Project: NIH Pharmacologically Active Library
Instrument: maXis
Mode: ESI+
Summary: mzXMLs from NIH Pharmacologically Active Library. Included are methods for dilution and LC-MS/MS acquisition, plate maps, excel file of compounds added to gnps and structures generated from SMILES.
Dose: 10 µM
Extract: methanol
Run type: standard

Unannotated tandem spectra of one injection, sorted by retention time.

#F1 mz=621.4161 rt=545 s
81.9341:18 111.0844:15 137.1194:22 147.0782:16 165.0965:16 185.0752:15 226.9591:21 265.9588:14 268.0630:16 311.2907:14 340.3570:15 371.2408:14 386.3517:15 398.1404:14 419.2242:16 443.3237:15 454.2125:25 510.2831:34 517.9451:16 542.1614:17 557.8308:16 566.3340:14 577.3524:16 579.4411:15 618.3645:16 619.0706:17 619.5212:19 621.4157:100

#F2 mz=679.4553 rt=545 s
117.0983:15 122.0957:16 129.9872:18 158.9640:17 162.9451:20 216.9109:15 250.2758:16 252.8757:16 270.9669:19 285.0041:16 316.1714:16 330.8953:15 409.2992:16 439.1935:39 455.3351:16 495.2623:74 496.2717:40 511.2522:29 524.3380:17 551.3235:31 573.2420:17 607.3840:39 623.5057:20 648.4561:21 676.5441:16 677.4392:18 677.7664:15 679.4566:100

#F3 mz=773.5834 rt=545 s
49.9074:15 76.0426:15 95.0853:14 109.0775:15 163.1103:15 173.9929:14 216.9212:13 219.1734:100 226.9515:45 287.0271:15 291.1761:13 294.9309:14 303.1707:20 305.1856:15 306.8937:15 312.0899:13 341.0150:17 413.9026:14 424.3009:15 453.2776:20 493.2824:14 511.3559:18 554.4185:13 581.4534:13 694.0245:13 771.4612:13 771.5024:29 773.5827:61

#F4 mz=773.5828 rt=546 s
58.8962:29 134.9998:21 155.0476:21 157.1115:27 177.1471:26 200.9524:22 203.1359:25 219.1735:56 220.1768:22 226.9489:72 267.7536:22 278.1575:21 305.1981:21 330.9714:21 331.1018:21 367.0345:23 382.0604:21 382.2121:24 385.2259:24 413.2712:22 447.3351:23 498.3971:26 510.3407:25 519.4275:27 548.5899:30 703.5192:23 769.6893:23 773.5824:100

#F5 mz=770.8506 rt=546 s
56.9407:16 153.1279:16 158.9617:50 189.1098:16 203.1376:18 219.1719:100 219.2241:19 226.9514:99 243.1698:16 243.9433:19 249.1216:17 255.1675:16 275.1614:17 276.9803:16 305.1945:17 342.8848:16 362.9228:26 363.1516:18 365.9447:16 376.3165:19 380.7543:22 440.3242:15 499.3440:16 523.3860:16 553.4021:16 555.3845:16 666.3788:16 711.3563:18

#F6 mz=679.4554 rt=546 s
134.9951:20 158.9606:33 175.0104:19 196.1176:19 250.1467:19 261.9105:19 291.2407:21 353.1811:21 363.2578:19 383.0414:22 383.1396:36 431.2746:22 439.2018:38 495.2622:47 496.2619:23 526.3271:21 551.3223:60 598.4119:19 607.3765:26 614.7253:21 623.3767:21 633.2500:27 635.5210:21 636.5098:23 664.4637:23 676.4131:23 677.4575:24 679.4571:100

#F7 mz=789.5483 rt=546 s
75.9854:34 124.0861:35 158.9622:36 201.7941:29 205.0815:51 219.1723:56 226.9447:34 233.0741:34 233.1531:73 252.7885:30 262.1231:37 279.0823:63 297.0992:30 314.1045:28 320.2047:32 353.1541:34 397.2488:34 418.9268:29 436.9019:30 493.3091:32 516.3565:29 618.4122:28 677.4194:42 729.5374:46 775.0106:39 786.5563:48 787.4764:32 789.5425:100

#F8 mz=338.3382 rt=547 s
97.0674:72 97.1008:89 121.0993:81 128.1038:72 137.0938:72 139.1114:82 146.1022:91 154.0677:100 163.1510:93 171.1013:89 173.9824:75 189.1646:74 211.0502:91 225.8930:63 228.2293:84 253.1811:74 253.2444:95 257.2734:96 260.0616:63 282.1887:75 294.2341:74 296.1286:68 300.1254:65 308.1259:67 310.1662:86 321.1457:70 322.1559:81 324.1524:67

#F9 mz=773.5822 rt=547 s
129.9804:26 148.8602:29 158.9644:41 159.9703:27 177.1232:24 206.8955:26 219.1735:70 226.9504:100 227.9498:40 271.1482:25 291.1015:30 300.7912:25 349.8934:28 357.8496:25 437.2015:31 438.1967:26 511.3370:25 535.3151:25 553.4255:25 585.3804:25 628.8102:32 639.8939:35 669.4703:28 715.5031:26 729.0040:37 742.9565:27 771.4657:40 773.5739:58

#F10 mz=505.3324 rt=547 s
95.0853:24 110.1132:29 123.1183:25 124.1164:27 138.0650:24 164.1032:34 173.1302:39 184.8812:46 185.8098:32 187.9757:34 194.0271:33 197.1307:33 201.1641:27 202.0741:34 205.1557:25 245.0980:32 266.0563:28 302.1978:29 305.3059:25 334.8245:28 341.3055:27 381.3138:24 418.8535:27 441.3021:27 465.3055:26 467.3257:39 503.3241:26 505.3366:100

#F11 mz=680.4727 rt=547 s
155.0675:33 162.1357:32 202.1505:32 255.1612:31 281.0397:34 281.9346:35 301.1711:32 305.0834:33 327.0831:50 337.9237:32 340.3722:35 363.1782:30 383.1407:50 400.1281:32 439.1990:100 440.2008:47 493.2448:33 495.2671:69 496.2662:53 496.3774:37 537.3894:29 551.3265:30 585.4055:35 607.3953:83 607.4392:29 677.4570:53 677.5823:29 678.9521:35

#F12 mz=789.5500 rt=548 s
115.0739:37 124.0854:32 131.0810:32 146.9117:34 159.0735:36 159.1564:35 168.0249:43 189.0885:35 219.1727:63 233.1556:88 251.0940:33 279.0861:100 286.8519:35 297.0926:37 324.9807:32 331.2177:32 354.1844:32 361.1782:35 363.6828:35 418.2957:32 420.8356:43 455.3310:36 505.2762:32 520.2353:35 545.4478:33 660.2596:42 787.0406:58 789.5543:42
